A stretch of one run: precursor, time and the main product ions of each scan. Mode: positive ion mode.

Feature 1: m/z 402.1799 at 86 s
(57.0000,54)
(71.0590,85)
(90.9100,32)
(121.0421,33)
(149.0220,100)
(151.1610,13)
(157.0400,15)
(167.0331,33)
(168.0421,19)
(171.0541,19)
(172.9041,30)
(189.1730,14)
(222.1131,42)
(223.2450,16)
(224.1580,46)
(225.1540,44)
(226.0711,45)
(227.0921,83)
(227.8901,71)
(229.2111,17)
(238.1870,15)
(239.2530,16)
(239.9940,28)
(241.0920,23)
(241.9621,14)
(251.0560,45)
(282.0680,16)
(293.0981,20)
(295.9861,21)
(298.0880,60)
(299.9260,15)
(300.9020,17)
(301.9741,18)
(302.2920,16)
(371.1481,22)
(387.0340,26)

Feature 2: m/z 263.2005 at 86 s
(56.9780,36)
(67.0640,31)
(68.9741,35)
(70.9550,20)
(83.0960,21)
(90.9671,17)
(93.0400,25)
(95.0150,65)
(101.0821,54)
(109.0820,45)
(113.0640,35)
(117.0890,17)
(118.9750,21)
(120.9830,40)
(123.0310,56)
(137.0610,25)
(144.9130,34)
(147.0200,55)
(149.0790,52)
(151.0220,63)
(160.9870,42)
(162.0350,39)
(162.9880,100)
(172.9170,42)
(178.8581,23)
(181.0891,20)
(184.9981,29)
(189.2131,38)
(195.1880,21)
(202.9150,19)
(204.0640,52)
(216.8930,20)
(218.9320,36)
(234.9100,22)
(235.2970,26)
(245.0750,63)

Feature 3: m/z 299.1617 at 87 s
(44.9830,15)
(54.9640,45)
(56.9911,66)
(68.9841,26)
(71.0790,29)
(73.0390,24)
(83.0031,37)
(85.0701,14)
(89.0951,11)
(91.0810,17)
(93.0671,11)
(94.9940,36)
(98.9361,13)
(109.1260,22)
(111.0350,16)
(119.0820,11)
(121.1180,14)
(127.1070,11)
(139.8670,13)
(149.0731,12)
(155.0710,14)
(158.1200,16)
(183.0480,12)
(184.7841,15)
(193.1010,11)
(207.1210,14)
(227.1810,16)
(229.0561,19)
(235.2891,18)
(239.0590,11)
(245.0641,15)
(257.0450,10)
(280.9840,100)
(282.0190,22)
(282.9120,48)
(284.9441,14)

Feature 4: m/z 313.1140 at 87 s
(54.9160,37)
(56.9630,3)
(79.0660,3)
(81.0780,23)
(91.0311,100)
(92.0780,57)
(99.0051,5)
(148.9561,42)
(150.0190,34)
(153.0440,3)
(225.0090,57)
(226.0610,3)

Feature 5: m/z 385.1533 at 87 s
(57.0200,8)
(70.9631,15)
(73.0461,11)
(89.0140,3)
(91.1021,7)
(92.0551,4)
(98.9391,3)
(101.1031,27)
(110.9700,53)
(129.1050,100)
(146.9510,54)
(167.0210,8)
(209.1520,3)
(209.9971,3)
(221.9050,3)
(223.0840,4)
(224.1830,5)
(224.9900,6)
(225.8790,6)
(226.7430,3)
(227.1090,10)
(227.9751,16)
(239.9060,4)
(241.1590,8)
(242.0390,6)
(246.8121,6)
(274.0251,3)
(284.9160,4)
(285.2400,6)
(295.8280,3)
(298.0511,9)
(299.1360,4)
(301.1630,4)
(301.9980,4)
(344.2420,3)
(355.1711,27)

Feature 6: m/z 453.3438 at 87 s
(81.0960,17)
(114.0451,21)
(120.9870,8)
(163.0560,14)
(164.9200,9)
(182.1471,17)
(187.8460,8)
(193.0690,24)
(195.2180,9)
(199.1100,10)
(209.1650,11)
(210.1790,44)
(211.1011,23)
(219.8701,13)
(228.0240,10)
(235.1091,14)
(237.0301,18)
(239.0740,9)
(247.0890,10)
(317.9030,9)
(319.3240,13)
(324.1040,10)
(326.2660,33)
(333.1460,8)
(338.1360,16)
(343.2200,14)
(351.3390,14)
(373.0160,9)
(375.1380,11)
(381.2331,20)
(389.8400,38)
(434.9950,17)
(435.3730,100)
(435.9400,9)
(443.2341,8)
(444.2580,56)

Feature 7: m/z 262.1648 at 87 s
(57.0020,28)
(71.0580,14)
(73.9160,18)
(83.0771,20)
(97.0631,24)
(99.0871,100)
(102.0490,11)
(106.0070,12)
(108.8950,20)
(111.9970,28)
(115.0981,21)
(123.1510,38)
(133.0680,15)
(135.0350,17)
(135.9460,12)
(146.1311,29)
(148.1850,19)
(150.9790,10)
(160.0481,57)
(162.0270,14)
(167.8470,13)
(168.8750,10)
(175.1940,21)
(184.1480,10)
(187.8990,20)
(190.0630,15)
(191.0670,14)
(202.0480,16)
(215.9420,22)
(220.0751,47)
(227.1341,32)
(233.8320,27)
(244.0010,55)
(245.0180,19)
(252.0650,12)
(260.3140,18)

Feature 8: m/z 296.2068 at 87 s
(56.9730,7)
(58.9500,5)
(73.0050,20)
(86.9710,8)
(91.0210,26)
(92.0181,7)
(225.0490,37)
(226.0090,100)
(226.8690,6)
(227.2040,2)
(227.8200,6)
(228.1990,6)
(278.1330,2)

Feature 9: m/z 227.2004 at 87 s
(54.9551,13)
(57.0370,9)
(66.9860,3)
(69.0350,33)
(70.9661,4)
(72.9790,3)
(81.0631,6)
(83.0510,12)
(85.0330,5)
(88.0291,11)
(93.0640,3)
(95.0860,13)
(97.1020,4)
(100.0940,100)
(101.0371,6)
(105.0420,7)
(108.0161,62)
(109.0840,10)
(111.0391,10)
(114.1460,16)
(115.0460,15)
(115.9531,3)
(121.0040,3)
(123.0410,10)
(129.0190,3)
(131.1450,3)
(141.0791,3)
(142.0680,6)
(151.1101,12)
(159.0650,6)
(168.9561,3)
(183.2380,5)
(187.0391,3)
(201.0190,4)
(211.0140,6)
(211.9261,3)

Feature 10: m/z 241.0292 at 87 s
(54.9431,51)
(56.9791,100)
(67.0320,40)
(69.0301,69)
(71.1050,21)
(81.0371,23)
(83.0510,60)
(85.0790,27)
(91.0631,35)
(95.0580,41)
(97.0701,46)
(99.0400,18)
(100.0801,53)
(104.9260,18)
(107.1010,17)
(109.0800,71)
(111.0530,32)
(114.1291,34)
(119.0791,27)
(121.0571,47)
(123.0771,21)
(125.1370,32)
(139.0270,38)
(140.8911,20)
(155.0361,18)
(157.0001,50)
(159.0890,22)
(163.0930,20)
(165.0140,18)
(181.1280,19)
(184.9670,27)
(195.1400,29)
(197.0480,44)
(212.7850,38)
(213.0951,27)
(223.0740,48)

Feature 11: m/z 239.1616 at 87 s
(44.9380,42)
(56.9491,23)
(58.9001,10)
(71.0900,10)
(72.9501,25)
(80.9921,8)
(83.0371,5)
(84.9730,6)
(89.0530,50)
(90.9720,56)
(93.0160,9)
(95.0191,13)
(97.0190,12)
(105.0561,36)
(106.9970,5)
(109.0911,13)
(110.9100,7)
(119.1280,7)
(120.9850,7)
(122.9670,31)
(136.9800,8)
(138.9490,5)
(140.9230,5)
(149.0670,12)
(151.0561,5)
(160.9030,4)
(163.0130,13)
(165.1291,7)
(167.0291,6)
(169.0470,5)
(179.2220,6)
(181.0390,6)
(182.9580,9)
(193.1090,9)
(203.0420,7)
(221.0570,100)

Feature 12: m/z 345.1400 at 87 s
(83.0010,7)
(84.9951,4)
(86.0161,4)
(91.0511,5)
(100.9540,3)
(102.0440,7)
(109.0951,5)
(123.0600,3)
(129.0201,6)
(135.0551,9)
(141.1300,4)
(146.8930,7)
(165.8610,3)
(173.1481,4)
(179.8890,5)
(181.0851,4)
(183.0400,3)
(184.9911,6)
(189.1090,5)
(193.1101,6)
(204.0730,33)
(222.0560,100)
(229.2620,6)
(241.9750,5)
(242.8541,6)
(246.1301,6)
(254.9590,4)
(265.0230,4)
(270.2220,5)
(273.1000,9)
(275.0141,3)
(284.0160,6)
(284.9940,5)
(286.9711,6)
(327.0740,19)
(328.3921,6)

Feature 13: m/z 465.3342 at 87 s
(73.0390,13)
(73.9840,5)
(93.0030,6)
(120.9200,5)
(167.0851,9)
(171.2001,9)
(171.9130,6)
(179.0730,9)
(182.0730,5)
(206.0620,6)
(217.2040,4)
(224.8790,12)
(291.2420,5)
(299.2050,8)
(304.7561,5)
(310.3770,7)
(328.1980,6)
(329.1750,11)
(335.9720,5)
(341.2220,7)
(341.9961,14)
(342.7661,6)
(344.1310,10)
(360.0131,10)
(360.8820,25)
(361.2460,5)
(361.9840,100)
(362.4240,5)
(369.2690,5)
(401.7140,13)
(407.2440,6)
(422.3400,6)
(425.7300,5)
(429.1990,6)
(432.0630,14)
(447.2350,8)

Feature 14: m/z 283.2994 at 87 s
(54.9821,11)
(88.0810,37)
(142.0760,100)

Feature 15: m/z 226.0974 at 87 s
(55.0061,100)
(57.0120,4)
(69.0570,3)
(72.9821,20)
(83.0441,49)
(84.9770,3)
(91.0050,2)
(95.0591,3)
(107.0231,3)
(121.1151,3)
(123.1620,3)
(209.1940,8)

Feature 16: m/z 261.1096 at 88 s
(45.0001,28)
(54.9660,41)
(56.8941,76)
(68.8890,51)
(71.0411,55)
(80.9660,18)
(82.8720,19)
(84.0970,28)
(95.1160,27)
(97.0480,36)
(106.9811,50)
(111.1130,38)
(112.9290,34)
(113.9990,26)
(125.1611,25)
(133.0240,23)
(134.9800,74)
(137.0461,28)
(142.9881,37)
(145.0451,33)
(147.1480,23)
(149.0670,100)
(159.0331,27)
(159.9570,72)
(163.0640,28)
(172.0890,19)
(173.1070,29)
(175.1490,19)
(177.1291,23)
(185.0791,29)
(202.9500,21)
(215.1900,21)
(216.0651,53)
(216.9720,40)
(219.1020,79)
(243.2240,85)

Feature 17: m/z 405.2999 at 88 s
(56.9760,77)
(70.9920,100)
(73.0171,20)
(85.0540,52)
(98.9400,46)
(121.0740,26)
(127.1350,29)
(149.1070,68)
(166.9851,43)
(203.1721,24)
(210.9101,24)
(221.0280,21)
(222.1280,37)
(223.1031,77)
(224.2210,51)
(225.0361,50)
(225.9350,41)
(226.2611,29)
(227.0440,58)
(228.0301,74)
(228.7601,24)
(230.0200,46)
(239.9290,46)
(240.2350,28)
(241.1171,26)
(241.9440,33)
(283.0410,26)
(284.1280,23)
(285.1211,37)
(288.9320,19)
(296.3321,37)
(297.0820,42)
(298.2100,80)
(299.9810,77)
(359.1830,18)
(387.2251,44)

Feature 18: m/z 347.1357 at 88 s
(56.9721,33)
(64.9920,25)
(83.9930,25)
(91.0490,36)
(93.1250,32)
(102.1120,33)
(103.1071,29)
(104.8610,30)
(107.9850,100)
(108.8821,49)
(121.1050,26)
(133.0310,30)
(137.0851,31)
(148.9440,23)
(158.8310,33)
(172.9280,32)
(213.1731,32)
(217.1571,44)
(223.8410,62)
(224.1801,63)
(231.0600,51)
(232.8580,36)
(236.9241,25)
(239.1101,53)
(247.1031,27)
(251.0651,50)
(253.9870,55)
(261.3141,28)
(265.1530,24)
(268.0131,41)
(271.1031,30)
(284.9920,25)
(287.1021,36)
(291.1551,26)
(329.1841,29)
(338.3220,24)

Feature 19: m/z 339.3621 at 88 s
(56.9500,100)
(69.0310,32)
(71.0300,59)
(73.0001,49)
(81.0060,19)
(82.9560,45)
(85.0240,31)
(86.8930,25)
(94.9711,24)
(97.0460,58)
(99.0110,20)
(100.9700,40)
(105.1201,35)
(120.9861,53)
(123.0421,34)
(125.0910,28)
(135.1701,30)
(137.1630,34)
(142.0540,24)
(149.1490,46)
(151.0640,26)
(159.0350,19)
(177.0161,19)
(191.1220,22)
(228.9690,30)
(242.0831,19)
(242.9600,31)
(243.3050,26)
(246.9680,24)
(255.0320,29)
(265.0200,46)
(275.3260,26)
(279.1160,22)
(298.2281,27)
(303.0930,27)
(321.2650,40)

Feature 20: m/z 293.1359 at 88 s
(54.9120,3)
(56.9530,10)
(58.9480,11)
(70.9531,5)
(81.1070,5)
(83.0570,5)
(85.0541,5)
(96.8700,3)
(100.9970,100)
(106.9760,3)
(119.0281,4)
(121.1000,3)
(122.9440,8)
(135.0311,5)
(137.1340,3)
(145.0231,7)
(147.1510,5)
(148.9520,12)
(169.0511,4)
(173.1331,7)
(181.1600,3)
(181.9791,3)
(193.0411,3)
(195.2160,3)
(196.9500,3)
(201.2011,3)
(206.9150,3)
(208.9240,3)
(209.2650,2)
(219.2410,4)
(221.8540,3)
(232.8400,3)
(233.1541,4)
(247.0790,5)
(265.0031,4)
(275.2120,10)

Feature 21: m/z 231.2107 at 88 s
(54.9670,36)
(56.9091,28)
(66.8860,19)
(69.0620,55)
(81.0730,52)
(83.0660,34)
(97.0741,54)
(97.8990,22)
(99.9490,36)
(102.0120,19)
(111.0970,37)
(115.0271,31)
(119.0241,56)
(121.1201,50)
(128.0571,17)
(128.9770,43)
(137.0850,36)
(143.0220,26)
(147.0191,43)
(149.1470,39)
(158.8330,56)
(159.9960,20)
(161.1331,24)
(166.9271,18)
(171.0670,56)
(172.8590,19)
(174.8030,43)
(175.1780,23)
(183.0900,22)
(185.1370,66)
(186.8140,25)
(189.1151,84)
(195.9870,18)
(197.8540,21)
(203.0950,41)
(213.1830,100)

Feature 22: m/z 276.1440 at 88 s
(54.9530,4)
(56.8891,4)
(60.0010,4)
(67.0161,5)
(69.0540,8)
(74.9380,6)
(88.0930,7)
(95.0221,7)
(99.0110,100)
(109.0701,13)
(110.9900,6)
(113.0230,7)
(134.9471,15)
(135.8490,7)
(150.9611,4)
(155.8951,6)
(172.7971,5)
(173.9461,5)
(176.2231,9)
(177.1550,9)
(178.1721,7)
(184.8901,8)
(185.8371,4)
(191.0431,5)
(200.0910,11)
(204.0201,15)
(206.0190,10)
(212.0971,7)
(216.0201,6)
(217.0560,5)
(220.8710,6)
(222.1601,36)
(229.9140,14)
(257.8620,5)
(258.2400,8)
(259.0820,5)

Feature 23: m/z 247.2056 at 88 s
(55.0070,10)
(56.9330,11)
(59.0680,11)
(68.9750,7)
(69.9850,7)
(83.1111,11)
(95.0610,12)
(96.9400,7)
(100.1210,35)
(107.0611,20)
(109.0061,7)
(114.9950,14)
(123.1150,15)
(130.9871,8)
(135.0990,14)
(140.1060,12)
(145.0810,15)
(147.1750,7)
(148.9340,29)
(155.1670,7)
(158.9850,7)
(161.2071,7)
(161.9281,7)
(163.0851,10)
(168.0260,12)
(173.0511,19)
(184.9120,15)
(187.0470,19)
(189.0590,16)
(201.0640,12)
(202.0670,7)
(205.1981,10)
(211.1231,7)
(219.0170,12)
(224.0170,100)
(229.0280,14)

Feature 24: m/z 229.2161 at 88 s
(54.9280,13)
(56.0511,2)
(56.9501,6)
(69.0210,22)
(71.0571,4)
(72.9070,3)
(83.0780,6)
(88.1000,9)
(95.1200,6)
(97.0021,5)
(100.1090,100)
(101.1300,3)
(105.0510,7)
(109.1220,5)
(110.9211,2)
(114.0240,12)
(115.0390,14)
(119.0390,2)
(142.0240,3)
(147.0271,4)
(151.0391,9)
(158.9640,4)
(169.1541,3)
(173.0740,3)
(186.8630,3)
(201.1640,3)
(211.0670,2)
(212.1241,2)

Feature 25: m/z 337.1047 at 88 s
(56.9610,55)
(59.0620,100)
(64.9330,51)
(70.9360,20)
(81.0600,20)
(85.8730,24)
(87.0171,89)
(90.8741,36)
(95.0350,58)
(96.9200,29)
(107.0821,42)
(119.9740,25)
(124.9281,28)
(133.0470,31)
(136.9801,38)
(158.8620,20)
(162.8691,44)
(175.0411,44)
(178.9230,18)
(188.9470,38)
(201.1030,19)
(203.1120,49)
(212.9920,26)
(221.2671,19)
(223.0361,23)
(226.8831,19)
(230.9361,20)
(247.3090,24)
(250.8631,34)
(258.9120,19)
(264.9380,35)
(278.1431,22)
(289.3170,26)
(301.1341,46)
(308.9030,76)
(319.0150,27)

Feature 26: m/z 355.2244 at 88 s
(56.9030,5)
(66.9830,2)
(70.8840,3)
(72.9731,63)
(74.8880,2)
(80.9550,3)
(91.1001,62)
(101.1111,3)
(266.7791,2)
(269.0140,15)
(285.0190,100)
(337.1630,3)

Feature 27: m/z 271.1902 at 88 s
(54.9170,39)
(57.0130,63)
(68.9930,25)
(70.9581,13)
(81.0350,21)
(83.0880,17)
(85.1080,16)
(88.0051,54)
(97.0471,29)
(99.1221,15)
(101.0170,14)
(107.0510,14)
(109.0720,23)
(121.0790,16)
(123.0511,43)
(130.0480,29)
(133.0801,13)
(135.1520,23)
(137.0191,16)
(142.1380,100)
(147.0280,28)
(155.0161,12)
(159.1061,36)
(161.1030,14)
(175.2230,19)
(187.1250,14)
(189.1581,13)
(197.1250,15)
(202.9941,12)
(206.8970,12)
(211.1980,13)
(215.0890,40)
(228.9900,43)
(243.0550,13)
(252.9230,21)
(253.2361,19)

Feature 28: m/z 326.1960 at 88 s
(59.0070,100)
(71.0260,32)
(84.9860,15)
(88.0540,14)
(89.0270,25)
(103.0251,4)
(117.1320,15)
(121.1470,28)
(123.8501,6)
(140.0391,5)
(143.0331,5)
(144.9031,4)
(153.1330,6)
(165.0090,9)
(166.8111,4)
(169.1740,7)
(171.8590,4)
(175.0560,7)
(180.9720,4)
(183.0200,12)
(184.8291,6)
(198.9421,4)
(207.0101,8)
(211.8071,6)
(221.9040,5)
(231.1890,5)
(242.1620,8)
(258.8091,5)
(267.8190,5)
(281.0261,7)
(286.7650,4)
(291.1720,6)
(296.2300,4)
(297.0361,4)
(308.2210,6)
(315.9410,5)

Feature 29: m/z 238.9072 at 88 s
(72.9400,24)
(73.9720,6)
(83.0700,10)
(84.0740,8)
(85.9150,8)
(89.0350,6)
(91.0190,31)
(91.9970,13)
(95.0560,5)
(98.8670,3)
(99.9051,4)
(102.9870,8)
(105.1401,18)
(107.1380,3)
(110.0370,8)
(129.9580,8)
(133.9300,7)
(136.0360,8)
(138.0140,4)
(142.9441,3)
(152.1170,4)
(155.8571,13)
(157.9940,14)
(166.2050,6)
(170.0930,4)
(177.1700,15)
(180.0631,9)
(183.7910,5)
(188.1950,4)
(193.9760,5)
(204.1380,8)
(205.0630,7)
(211.2590,6)
(212.0411,11)
(213.8610,4)
(222.0831,100)

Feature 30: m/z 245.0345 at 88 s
(54.9550,48)
(56.0060,12)
(56.9310,18)
(68.9520,13)
(73.0200,23)
(81.1100,12)
(83.0391,34)
(84.0620,39)
(85.0340,13)
(86.0721,20)
(87.0460,11)
(93.0300,11)
(99.0560,37)
(99.9860,10)
(101.1281,14)
(105.1230,14)
(109.0450,12)
(110.9890,13)
(114.9600,12)
(121.1150,13)
(132.9591,18)
(144.9160,57)
(156.8500,16)
(160.8980,55)
(163.0150,88)
(170.1631,11)
(175.1781,14)
(178.8980,12)
(187.0080,10)
(189.0691,18)
(199.1890,17)
(204.0200,100)
(209.0560,16)
(217.0291,74)
(222.0650,96)
(227.2630,17)

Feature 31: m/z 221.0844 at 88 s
(56.9270,4)
(68.9520,2)
(72.9921,15)
(73.9640,2)
(75.0591,6)
(83.0210,3)
(88.9410,3)
(91.0660,15)
(95.0280,3)
(107.0391,3)
(121.0780,3)
(123.0801,4)
(125.1310,2)
(134.9200,2)
(148.9940,100)
(163.0180,2)
(176.9990,8)
(205.1910,3)
(209.0490,8)

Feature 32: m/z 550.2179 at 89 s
(149.0240,30)
(166.9720,28)
(168.0110,30)
(168.9060,13)
(221.1010,59)
(222.2130,75)
(223.0271,61)
(224.1081,26)
(225.0050,50)
(226.0190,27)
(227.0110,26)
(227.8941,26)
(228.2250,16)
(228.8710,11)
(239.0770,99)
(239.8760,50)
(240.1780,53)
(241.1110,100)
(242.0240,38)
(257.2191,11)
(282.2170,13)
(295.1080,23)
(296.0610,38)
(296.9310,20)
(298.0771,39)
(298.9670,34)
(300.0700,39)
(300.8951,31)
(315.0510,12)
(348.2130,16)
(355.9950,17)
(370.3530,14)
(370.8200,11)
(371.2301,33)
(372.1060,49)
(420.1170,11)

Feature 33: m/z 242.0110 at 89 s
(54.9790,12)
(55.9170,14)
(56.9040,39)
(68.9711,19)
(71.0941,16)
(85.0470,17)
(85.9820,82)
(88.0801,33)
(95.0420,14)
(95.9100,9)
(97.0280,11)
(104.8660,8)
(109.0150,19)
(110.9700,15)
(114.1260,29)
(123.0020,11)
(124.0461,17)
(126.0311,62)
(129.8881,11)
(157.9321,80)
(160.0580,33)
(160.8100,9)
(163.8490,9)
(168.1581,11)
(175.9040,42)
(176.2291,10)
(179.1400,10)
(186.0811,29)
(196.0380,11)
(200.0811,35)
(206.9961,21)
(213.9770,22)
(216.0340,100)
(219.2051,9)
(224.1940,13)
(224.9130,13)

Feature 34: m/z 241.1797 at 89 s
(54.9490,47)
(56.9581,65)
(67.0780,14)
(69.0161,53)
(71.0880,22)
(73.0120,12)
(75.0520,13)
(81.0511,20)
(83.0670,42)
(85.0061,19)
(86.0320,25)
(90.9120,20)
(93.0680,27)
(95.0210,54)
(97.0460,58)
(100.0461,25)
(105.0460,33)
(107.0500,21)
(111.0471,36)
(113.9891,16)
(121.0330,20)
(135.0151,25)
(137.1441,15)
(141.1190,14)
(152.9971,14)
(157.0440,22)
(158.9900,12)
(163.0340,16)
(181.0271,22)
(185.1901,23)
(197.0600,100)
(199.1080,19)
(204.9730,22)
(212.9831,26)
(215.0101,18)
(223.0771,58)

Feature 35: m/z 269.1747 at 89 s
(54.9621,23)
(56.9460,6)
(69.0260,2)
(71.1040,2)
(81.0320,3)
(83.0830,4)
(97.1070,2)
(99.0210,100)
(123.0380,2)

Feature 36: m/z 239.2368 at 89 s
(54.9030,7)
(56.9700,27)
(58.9090,7)
(68.9630,11)
(71.0751,6)
(72.8891,26)
(81.0530,9)
(84.8951,8)
(87.0831,4)
(89.0540,34)
(91.0310,53)
(91.8740,5)
(93.0411,5)
(95.0040,16)
(97.0881,8)
(104.9581,43)
(107.0440,5)
(109.0460,15)
(111.0581,14)
(119.0250,9)
(120.9331,8)
(123.1330,30)
(133.0210,26)
(137.1460,5)
(139.1150,6)
(141.0311,5)
(148.9660,11)
(151.0010,4)
(163.0510,11)
(175.0610,5)
(179.1210,5)
(193.1560,5)
(197.0260,7)
(205.9070,4)
(211.0971,10)
(221.0630,100)

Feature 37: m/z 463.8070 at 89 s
(73.0350,22)
(91.0540,19)
(148.9500,5)
(151.0570,4)
(163.9530,3)
(166.9271,10)
(169.0390,5)
(210.1431,7)
(223.1961,6)
(225.0321,5)
(226.8560,4)
(246.0881,3)
(297.1720,3)
(303.7970,3)
(342.1770,6)
(342.9311,26)
(343.3150,7)
(343.8400,3)
(344.3200,4)
(344.9810,6)
(346.2170,4)
(358.8680,30)
(359.7080,8)
(360.0700,26)
(361.0530,100)
(391.1990,4)
(407.1370,3)
(407.8930,11)
(418.0240,6)
(419.3011,5)
(425.9420,5)
(429.0760,6)
(430.3390,5)
(431.0760,51)
(444.4380,4)
(447.1851,8)

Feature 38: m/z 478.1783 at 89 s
(73.0190,17)
(91.0550,10)
(148.9920,35)
(149.9340,11)
(151.0240,17)
(167.0230,47)
(168.0221,9)
(169.0960,8)
(221.0350,70)
(222.1110,21)
(222.9340,48)
(225.1010,77)
(226.0970,20)
(226.9980,61)
(228.8440,6)
(239.1010,65)
(240.0930,34)
(241.0531,60)
(282.0690,8)
(283.0261,15)
(286.8511,11)
(294.9260,12)
(295.2721,15)
(295.8840,17)
(296.9560,45)
(297.2680,19)
(299.1190,28)
(300.2070,28)
(301.0540,62)
(315.1310,11)
(354.9880,8)
(355.3320,7)
(357.1050,10)
(369.0181,12)
(369.7880,9)
(371.1801,100)

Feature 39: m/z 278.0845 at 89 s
(56.9620,34)
(58.0091,11)
(58.8881,9)
(59.9381,100)
(64.9030,9)
(85.9390,10)
(91.0170,12)
(95.0580,6)
(99.0960,10)
(100.9100,9)
(112.9160,8)
(120.8520,7)
(131.1030,7)
(132.0240,7)
(133.9390,10)
(137.1410,11)
(149.0970,12)
(149.9250,10)
(157.9330,9)
(159.9980,8)
(161.0220,17)
(161.9340,16)
(163.1350,13)
(171.9170,8)
(177.1210,28)
(178.1440,5)
(179.0381,9)
(179.9880,7)
(184.1670,17)
(187.1980,13)
(193.8000,6)
(216.0141,26)
(222.1740,9)
(225.1561,13)
(236.0181,62)
(260.1060,15)

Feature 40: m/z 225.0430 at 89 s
(54.9110,100)
(56.9480,2)
(73.0461,19)
(81.0661,2)
(83.0831,52)
(84.9300,2)
(107.0400,3)
(121.0021,3)
(122.9930,4)
(209.1171,6)

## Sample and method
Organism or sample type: Homo sapiens
MS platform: Orbitrap Eclipse
Run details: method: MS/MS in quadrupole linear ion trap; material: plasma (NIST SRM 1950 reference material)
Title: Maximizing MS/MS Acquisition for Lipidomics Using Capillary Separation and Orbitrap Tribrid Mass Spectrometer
